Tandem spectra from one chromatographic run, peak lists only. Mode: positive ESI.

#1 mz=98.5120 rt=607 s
large	87.0042,96.0095
small	77.9982,86.0053,88.0046,90.9485,95.0126,97.0096

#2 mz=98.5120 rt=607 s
large	87.0040,96.0094
small	77.9984,86.0058,90.9463,95.0119,97.0113

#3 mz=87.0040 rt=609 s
large	87.0035
medium	75.0070,77.9965

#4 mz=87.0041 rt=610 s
large	87.0025
medium	77.0007,84.0032

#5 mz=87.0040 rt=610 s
large	87.0051
small	75.0031,76.9952

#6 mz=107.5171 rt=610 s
large	86.0041,95.0118
medium	87.0041,88.9330,96.0099
small	84.9609,85.0132,97.0067,97.9883,104.0159

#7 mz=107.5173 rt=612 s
large	86.0065,95.0114
medium	77.0016,87.0047,96.0094
small	79.0535,96.0727,104.0076,105.0141,106.0150

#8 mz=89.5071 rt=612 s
large	87.0041
small	77.9986,86.0074

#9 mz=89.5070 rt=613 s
large	87.0041
small	77.9990

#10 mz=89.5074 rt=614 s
large	87.0038
small	77.9984,86.0060

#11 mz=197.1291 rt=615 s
large	197.1305
small	98.0575,126.0655,141.1373,154.9426,173.0895,177.0967,180.1002,184.9673,190.9877

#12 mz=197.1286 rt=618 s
large	197.1298
small	86.0897,98.0594,100.0750,118.9364,138.0647,153.0680,154.0698,172.9798,180.1033

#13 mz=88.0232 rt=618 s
large	85.5074

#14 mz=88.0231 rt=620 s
large	86.0071
medium	74.9369,77.9986

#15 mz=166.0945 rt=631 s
large	84.9597
medium	102.9686,122.0846,166.0959
small	85.9599,124.0885,125.0876,134.0882,147.0955,149.1152

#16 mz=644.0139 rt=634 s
large	644.0065
small	113.9673,301.9540,309.0443,321.9493,332.7508,347.0466,447.8682,447.9241,500.3647

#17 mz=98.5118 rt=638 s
large	87.0031,96.0087
small	77.9963,88.0244,90.9346,90.9458,95.0105

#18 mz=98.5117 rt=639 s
large	87.0036,96.0091
small	88.9519,90.9483,95.0130

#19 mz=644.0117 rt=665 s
large	644.0134
medium	217.1230,473.2943
small	82.0612,152.0447,180.9909,211.1513,218.0312,380.1539,538.3914

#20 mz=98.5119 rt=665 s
large	87.0031,96.0091
small	82.9988,86.0032

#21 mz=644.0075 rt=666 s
large	644.0121
medium	410.8314
small	82.0288,148.0470,194.9079,199.1146,340.0219,363.9582,487.8791,640.7305

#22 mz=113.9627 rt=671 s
large	90.9465,113.9629
small	100.9413,108.9588

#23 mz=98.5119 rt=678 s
large	87.0039
medium	96.0074
small	77.0046,86.0053,97.0107

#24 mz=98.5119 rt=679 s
large	87.0044,96.0094
small	77.9869,90.9461

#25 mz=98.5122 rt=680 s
large	87.0054
medium	96.0091
small	90.9467

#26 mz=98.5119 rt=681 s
large	87.0029,96.0095
medium	98.5113
small	87.5068,89.5046

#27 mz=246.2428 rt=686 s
large	246.2451
small	88.0788,102.0861,120.0603,120.0834,163.0090,164.9607,189.0974,194.0336,203.1291

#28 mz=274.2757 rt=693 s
large	274.2760
small	86.0587,88.0797,100.0746,102.0901,121.0871,164.0710,173.0969,232.0762,245.1533

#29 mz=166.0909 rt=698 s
large	120.0809
medium	124.0848
small	84.0494,94.0722,103.0482,107.0470,122.0842,125.0869,131.0496,147.0897

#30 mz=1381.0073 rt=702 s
large	549.4883,690.5073
medium	550.4917,691.5099
small	239.2410,280.2648,311.2579,551.4939,692.5100,1381.0015

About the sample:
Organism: Escherichia coli
MS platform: maXis 4G
Preparation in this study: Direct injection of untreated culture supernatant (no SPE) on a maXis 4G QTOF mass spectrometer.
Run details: extract: untreated, no SPE; material: culture supernatant; setting: American Gut bloom isolates; method: direct injection, maXis 4G
Title: AMG Bloom Attack untreated supernatant
